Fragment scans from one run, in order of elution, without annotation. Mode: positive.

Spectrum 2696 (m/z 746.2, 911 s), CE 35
734.1(96) 728.3(23) 714.2(24)
710.5(109) 709.5(66) 692.6(45)
675.0(25) 644.4(28) 580.9(38)
563.3(39) 544.9(65) 542.2(23)
516.7(22) 496.5(31) 450.7(144)
432.7(42) 416.9(23) 415.0(67)
413.9(27) 406.9(90) 406.2(26)
397.5(40) 396.7(35) 388.7(51)
384.7(25) 370.9(141) 327.0(25)
322.2(22) 311.0(93) 304.6(21)
287.0(121) 261.1(1000)

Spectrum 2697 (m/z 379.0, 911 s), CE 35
311.0(1000) 310.0(312)

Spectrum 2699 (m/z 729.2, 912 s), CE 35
710.7(512) 709.4(448) 706.5(72)
697.6(261) 696.0(1000) 676.2(444)
649.8(213) 641.0(139) 639.1(70)
638.2(108) 630.9(156) 622.0(203)
599.8(145) 597.2(945) 596.4(288)
588.1(61) 557.4(173) 556.4(91)
525.4(92) 507.1(296) 506.0(70)
500.1(49) 472.5(78) 465.1(550)
464.2(443) 432.2(53) 430.3(169)
424.9(49) 389.0(43) 332.2(81)
306.9(33) 301.2(121)

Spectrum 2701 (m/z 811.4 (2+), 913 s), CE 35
1223.5(34) 1222.5(89) 1221.7(36)
1166.5(61) 1165.5(161) 1164.7(132)
1067.4(24) 1066.4(76) 1065.4(40)
995.5(33) 994.4(24) 802.1(36)
794.0(87) 793.2(91) 788.4(285)
780.3(24) 737.4(377) 736.7(1000)
728.6(41) 727.8(35) 722.9(219)
680.9(165) 680.2(529) 666.4(201)
421.2(24) 308.2(26)

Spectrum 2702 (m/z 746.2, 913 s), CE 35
728.1(32) 722.4(36) 721.3(47)
710.7(46) 707.5(40) 680.9(27)
674.3(55) 609.5(36) 581.2(28)
580.5(55) 563.1(36) 562.5(82)
516.1(60) 450.9(86) 407.3(42)
406.6(73) 405.1(28) 388.9(57)
370.7(79) 328.9(59) 321.9(38)
310.7(40) 303.0(52) 287.1(57)
285.1(42) 261.0(1000)

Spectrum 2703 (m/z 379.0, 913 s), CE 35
311.0(1000) 310.0(329)

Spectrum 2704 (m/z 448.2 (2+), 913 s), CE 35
806.2(729) 643.2(611) 625.2(23)
586.2(56) 568.3(38) 439.2(220)
432.2(55) 403.6(1000) 394.7(34)
389.6(335) 381.0(48) 377.3(21)
316.2(21) 253.1(75) 136.3(103)

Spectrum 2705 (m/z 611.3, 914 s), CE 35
594.2(57) 593.2(82) 579.2(468)
578.2(66) 577.3(21) 562.4(20)
550.5(23) 450.2(1000) 449.2(615)
448.3(232) 438.1(143) 437.1(127)
436.2(59) 415.3(30) 399.2(908)
398.2(596) 397.2(422) 381.3(23)
370.2(87) 369.2(117) 368.2(61)
367.3(83) 366.3(93) 365.2(63)
350.0(26) 237.2(44) 236.3(54)
224.0(24) 197.2(25) 196.2(73)
195.1(138) 174.4(26)

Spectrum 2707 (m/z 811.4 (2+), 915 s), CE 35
1223.5(25) 1222.5(80) 1221.4(43)
1166.5(62) 1165.5(178) 1164.6(116)
1066.5(69) 1065.5(48) 995.5(44)
994.4(33) 802.1(24) 793.9(70)
793.2(65) 789.0(99) 788.2(152)
780.0(24) 737.4(275) 736.7(1000)
728.5(36) 727.8(51) 723.5(36)
722.8(112) 680.9(166) 680.2(511)
666.5(151) 665.8(44) 456.2(22)
308.3(33)

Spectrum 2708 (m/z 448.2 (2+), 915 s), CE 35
807.3(23) 806.2(672) 644.1(40)
643.2(605) 625.3(36) 620.9(26)
586.3(67) 568.1(28) 439.2(189)
432.2(44) 423.1(31) 405.3(24)
404.3(40) 403.5(1000) 394.7(28)
389.7(406) 381.1(43) 367.3(20)
322.2(27) 253.2(84) 136.2(74)

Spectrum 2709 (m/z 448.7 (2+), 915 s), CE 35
807.3(196) 806.2(498) 644.2(124)
643.2(400) 587.3(23) 586.3(38)
568.2(27) 529.3(26) 439.3(215)
432.4(44) 407.2(25) 405.0(36)
403.7(1000) 395.0(27) 389.8(362)
381.2(35) 253.1(55) 136.2(71)

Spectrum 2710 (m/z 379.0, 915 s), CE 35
310.9(1000) 310.0(331)

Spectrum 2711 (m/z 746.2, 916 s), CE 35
729.4(41) 728.4(54) 727.5(64)
726.2(61) 718.4(27) 709.9(98)
707.0(109) 692.7(47) 673.4(44)
669.4(52) 656.4(81) 653.6(49)
649.0(36) 647.7(51) 636.7(46)
624.0(54) 602.3(31) 573.3(29)
562.5(104) 544.0(36) 517.2(24)
515.2(41) 498.6(34) 451.0(33)
439.8(63) 433.0(27) 415.0(36)
389.2(28) 370.8(95) 357.4(24)
322.3(28) 311.0(62) 305.1(37)
287.3(43) 269.0(61) 261.0(1000)

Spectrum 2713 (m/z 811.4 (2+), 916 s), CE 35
1223.7(39) 1222.6(100) 1221.6(37)
1166.5(55) 1165.6(217) 1164.6(97)
1067.4(24) 1066.4(72) 1065.5(46)
995.5(39) 994.5(40) 801.8(26)
794.5(22) 793.6(133) 789.0(94)
788.3(191) 780.3(24) 737.5(300)
736.8(1000) 728.1(64) 723.5(71)
722.7(142) 680.9(171) 680.2(628)
671.8(22) 666.3(164) 538.3(26)
308.2(21)

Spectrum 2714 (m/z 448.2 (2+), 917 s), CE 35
807.3(21) 806.2(733) 643.2(572)
625.3(36) 620.7(57) 586.4(30)
568.3(21) 439.2(200) 432.2(36)
404.6(32) 403.6(1000) 394.7(27)
389.7(360) 380.9(48) 253.1(82)
136.3(127)

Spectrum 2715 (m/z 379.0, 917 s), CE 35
311.0(1000) 310.1(380)

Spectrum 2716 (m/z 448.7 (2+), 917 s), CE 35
807.2(221) 806.2(598) 644.4(131)
643.2(532) 620.7(42) 586.3(44)
568.2(54) 529.2(27) 439.3(261)
432.3(30) 405.2(23) 404.2(292)
403.6(1000) 389.8(421) 380.9(43)
253.1(69) 136.3(102)

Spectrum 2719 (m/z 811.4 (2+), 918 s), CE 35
1223.6(24) 1222.6(81) 1221.7(43)
1166.6(61) 1165.5(169) 1164.6(59)
1067.4(25) 1066.4(71) 1065.4(41)
995.5(41) 994.5(23) 801.7(23)
794.0(82) 793.4(41) 789.0(52)
788.4(146) 737.1(1000) 736.4(249)
728.4(43) 727.8(41) 723.2(110)
722.5(22) 681.5(28) 680.5(458)
679.9(148) 667.0(51) 666.2(112)
308.2(30)

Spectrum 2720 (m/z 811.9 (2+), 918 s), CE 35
1223.5(74) 1222.6(51) 1221.5(33)
1167.5(38) 1166.5(174) 1165.5(90)
1164.5(80) 1067.5(51) 1066.5(43)
1065.5(28) 996.5(44) 995.4(57)
994.4(24) 794.9(33) 794.0(115)
789.0(281) 781.5(23) 737.4(1000)
736.7(310) 728.6(48) 723.6(148)
722.5(50) 681.0(370) 680.3(332)
671.6(29) 667.0(117) 666.3(58)
308.2(25)

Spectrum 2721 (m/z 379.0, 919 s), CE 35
310.9(1000) 310.0(331)

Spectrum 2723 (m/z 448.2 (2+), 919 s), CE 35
807.0(21) 806.2(542) 675.7(26)
674.9(40) 643.2(560) 621.6(45)
620.8(78) 611.6(29) 601.7(47)
592.6(24) 586.1(46) 531.4(22)
529.3(39) 507.0(43) 504.7(62)
502.9(32) 500.8(20) 499.6(37)
495.2(39) 472.6(28) 439.2(149)
432.3(21) 430.9(20) 430.0(42)
415.9(21) 403.5(1000) 394.6(32)
390.4(27) 389.7(322) 387.2(25)
381.1(47) 301.2(34) 253.2(47)
213.1(26) 195.2(23) 136.2(133)

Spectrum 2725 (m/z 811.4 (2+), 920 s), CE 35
1222.6(72) 1221.6(26) 1166.5(35)
1165.6(132) 1164.5(59) 1066.4(67)
1065.5(33) 995.4(25) 994.6(21)
793.6(67) 788.5(171) 737.9(32)
736.9(1000) 728.1(56) 723.4(39)
722.7(83) 680.9(143) 680.2(417)
666.6(82) 665.8(47)

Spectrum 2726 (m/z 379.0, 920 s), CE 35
311.0(1000) 310.1(396)

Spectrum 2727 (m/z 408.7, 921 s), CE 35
400.3(31) 385.7(547) 336.3(1000)
246.6(53) 118.3(37)

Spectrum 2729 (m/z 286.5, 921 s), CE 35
278.2(70) 277.5(283) 270.2(83)
269.1(930) 268.2(849) 263.3(135)
259.3(146) 258.2(85) 255.6(76)
254.7(329) 247.9(86) 245.2(147)
241.4(188) 239.8(153) 234.1(127)
230.1(246) 226.9(162) 226.1(85)
225.1(1000) 224.2(142) 223.1(180)
222.4(140) 216.3(75) 214.3(71)
190.1(87) 187.2(227) 182.1(107)
176.8(195) 175.0(589) 172.8(86)
147.2(188) 125.1(198) 112.4(153)
111.6(217) 86.4(153) 85.5(86)

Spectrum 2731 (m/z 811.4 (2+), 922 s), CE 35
1223.4(28) 1222.5(92) 1221.6(28)
1166.5(55) 1165.5(237) 1164.5(94)
1066.5(66) 1065.5(46) 995.4(45)
994.4(30) 802.2(39) 794.4(42)
793.7(117) 788.5(228) 737.5(278)
736.8(1000) 728.8(24) 727.9(67)
722.9(146) 722.3(27) 680.4(712)
671.7(21) 666.4(175) 555.3(20)
422.3(20) 308.2(25)

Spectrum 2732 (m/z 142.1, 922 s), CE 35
138.9(28) 133.2(73) 132.5(52)
130.5(346) 125.2(306) 124.2(192)
122.3(33) 121.7(1000) 117.3(21)
114.1(180) 100.3(38) 98.2(222)
97.4(61) 96.3(91) 86.2(29)
72.5(25) 70.3(29) 60.3(37)

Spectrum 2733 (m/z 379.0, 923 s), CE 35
311.0(1000) 310.0(299)

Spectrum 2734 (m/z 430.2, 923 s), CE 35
421.4(428) 420.7(119) 415.3(92)
414.1(162) 413.1(102) 412.3(960)
411.4(379) 407.7(625) 406.9(167)
405.3(444) 402.3(107) 400.1(91)
386.4(93) 384.0(913) 381.3(137)
374.1(84) 364.1(109) 358.6(91)
358.0(137) 354.7(144) 345.8(108)
339.0(415) 325.8(134) 321.0(159)
316.8(118) 295.0(688) 280.6(367)
279.9(727) 278.3(119) 274.2(150)
258.7(340) 254.2(173) 251.1(256)
250.4(1000) 249.5(251) 119.2(122)

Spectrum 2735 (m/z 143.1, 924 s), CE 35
134.2(24) 131.3(39) 125.1(1000)
122.5(119) 120.0(22) 115.2(37)
113.8(23) 102.1(281) 97.2(82)
71.2(29)

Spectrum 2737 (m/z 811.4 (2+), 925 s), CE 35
1222.4(70) 1221.5(35) 1166.5(72)
1165.5(174) 1164.6(89) 1137.3(20)
1067.5(32) 1066.5(72) 1065.4(35)
995.5(23) 802.3(31) 793.6(118)
788.5(219) 737.9(45) 736.9(1000)
727.9(48) 723.5(71) 722.7(99)
714.3(22) 680.6(543) 679.8(99)
666.9(28) 666.3(126) 308.1(24)

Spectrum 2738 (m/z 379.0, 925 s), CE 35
311.0(1000) 310.1(422)

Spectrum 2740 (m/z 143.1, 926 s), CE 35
125.1(1000) 122.5(102) 115.1(40)
102.2(227) 97.2(67)

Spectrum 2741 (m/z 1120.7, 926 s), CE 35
1093.6(804) 1077.3(66) 1062.3(356)
990.1(1000) 964.3(141) 940.5(100)
917.5(175) 877.9(407) 856.0(93)
778.8(432) 484.9(121)

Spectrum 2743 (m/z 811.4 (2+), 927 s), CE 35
1223.5(27) 1222.5(103) 1221.6(42)
1166.6(38) 1165.5(197) 1164.7(128)
1067.5(24) 1066.5(89) 1065.6(35)
995.3(44) 994.3(30) 802.1(33)
794.1(36) 793.4(51) 788.5(263)
737.5(330) 736.8(1000) 728.4(47)
727.6(50) 723.6(69) 722.8(135)
681.4(45) 680.5(585) 679.9(217)
671.7(41) 667.0(50) 666.2(141)
533.6(20) 308.2(28)

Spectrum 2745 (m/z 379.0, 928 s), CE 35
311.0(1000) 310.1(407)

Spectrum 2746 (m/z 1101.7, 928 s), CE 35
1085.3(36) 1084.5(636) 1074.4(52)
1044.7(150) 1044.0(51) 999.4(33)
971.8(82) 971.2(123) 893.4(42)
892.7(82) 891.9(29) 874.9(30)
764.1(63) 747.2(103) 731.7(28)
730.5(27) 666.3(1000) 665.2(674)
650.3(33) 648.3(232) 647.4(229)
638.5(39) 633.3(59) 608.3(32)
607.3(127) 599.3(69) 514.3(49)
505.2(47) 504.4(31) 486.3(216)
485.2(193) 437.1(31) 392.3(71)
391.3(59) 339.2(60) 338.6(34)

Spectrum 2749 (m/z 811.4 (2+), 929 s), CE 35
1223.6(33) 1222.5(90) 1221.8(40)
1166.5(62) 1165.5(229) 1164.5(97)
1066.5(94) 1065.4(28) 995.4(41)
994.4(25) 802.1(29) 794.4(29)
793.6(119) 789.4(23) 788.5(261)
780.2(23) 737.4(319) 736.7(1000)
729.0(23) 728.0(61) 723.4(40)
722.7(163) 681.5(30) 680.9(171)
680.2(557) 671.5(29) 666.5(137)
665.8(27) 538.5(21) 439.2(20)
308.3(33)

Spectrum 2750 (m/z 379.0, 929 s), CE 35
311.0(1000) 310.1(452)

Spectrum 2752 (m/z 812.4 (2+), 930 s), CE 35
1224.4(77) 1223.5(53) 1222.6(52)
1221.8(25) 1168.6(25) 1167.5(135)
1166.5(109) 1165.5(91) 1164.4(28)
1068.5(62) 1067.4(57) 1066.5(45)
995.6(42) 803.2(29) 794.7(134)
790.0(49) 789.3(281) 739.1(26)
737.9(1000) 737.1(604) 729.5(25)
727.9(26) 724.5(49) 723.7(187)
722.8(43) 682.4(38) 681.4(444)
680.6(378) 672.8(22) 672.1(27)
668.0(20) 667.1(142) 666.2(57)

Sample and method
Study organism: Spinacia oleracea
Mass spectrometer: LTQ-FT (Thermo Fisher Scientific)
Sample: organism: Spinacia oleracea; tissue: leaf; cultivar: Kurohaminstarland
Title: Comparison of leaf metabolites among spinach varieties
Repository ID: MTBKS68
